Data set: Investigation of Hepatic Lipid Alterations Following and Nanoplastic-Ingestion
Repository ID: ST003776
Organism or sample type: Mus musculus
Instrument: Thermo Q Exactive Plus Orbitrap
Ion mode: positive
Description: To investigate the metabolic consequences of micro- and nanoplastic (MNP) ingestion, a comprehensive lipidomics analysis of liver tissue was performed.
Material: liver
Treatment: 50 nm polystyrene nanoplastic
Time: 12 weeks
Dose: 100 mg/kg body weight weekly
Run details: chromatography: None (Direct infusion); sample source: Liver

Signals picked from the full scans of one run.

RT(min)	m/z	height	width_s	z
11.03	422.761	3.4e4	6	-
11.03	408.309	3.3e4	8	-
11.03	393.239	3.0e4	6	-
11.03	384.310	1.3e4	3	-
11.04	385.164	3.6e4	4	-
11.04	395.315	3.3e4	2	-
11.04	404.249	3.3e4	5	-
11.04	420.251	2.6e4	3	-
11.04	411.181	5.8e4	4	-
11.04	424.217	3.7e4	5	-
11.04	384.347	3.4e4	4	-
11.04	383.330	3.0e4	8	-
11.04	398.363	2.8e4	3	-
11.04	396.420	1.8e4	6	-
11.05	428.381	5.9e4	5	-
11.05	430.244	3.4e4	3	-
11.05	395.227	3.4e4	3	-
11.05	414.394	2.0e4	3	-
11.05	414.227	1.7e4	5	-
11.05	415.488	1.5e4	3	-
11.05	425.253	1.5e4	3	-
11.06	393.209	7.0e4	4	-
11.06	381.240	6.6e4	3	-
11.06	416.300	5.3e4	3	-
11.06	428.285	4.7e4	2	-
11.06	386.290	3.6e4	6	-
11.06	401.261	3.2e4	3	-
11.06	399.187	2.2e4	5	-
11.06	412.321	2.0e4	9	-
11.06	428.337	1.9e4	5	-
11.06	384.186	1.9e4	6	-
11.07	393.109	4.3e4	3	-
11.07	430.352	1.8e4	3	-
11.07	385.331	1.6e4	6	-
11.07	398.326	1.5e4	4	-
11.08	412.254	6.8e4	6	-
11.08	416.373	5.8e4	5	-
11.08	429.226	4.9e4	4	-
11.08	406.352	4.1e4	7	-
11.08	419.225	4.0e4	5	-
11.08	410.472	2.2e4	9	-
11.08	430.253	2.1e4	4	-
11.08	419.387	1.6e4	5	-
11.09	382.440	5.1e4	4	-
11.09	414.251	4.5e4	2	-
11.09	405.228	3.3e4	5	-
11.09	401.342	1.9e4	6	-
11.09	413.325	1.8e4	4	-
11.10	380.336	7.1e4	3	-
11.10	416.266	6.8e4	8	-
11.10	389.111	3.6e4	7	-
11.10	395.256	3.6e4	4	-
11.10	404.159	2.1e4	7	-
11.10	408.368	1.9e4	6	-
11.11	395.388	1.6e4	5	-
11.11	390.732	4.5e4	4	-
11.12	386.399	2.0e4	7	-
11.13	402.357	6.2e4	4	-
11.13	381.227	1.7e4	4	-
11.14	411.263	5.1e4	7	-
11.14	391.232	4.4e4	8	-
11.14	390.211	2.1e4	4	-
11.14	386.227	1.7e4	5	-
11.15	395.278	2.3e4	4	-
11.16	385.206	3.9e4	9	-
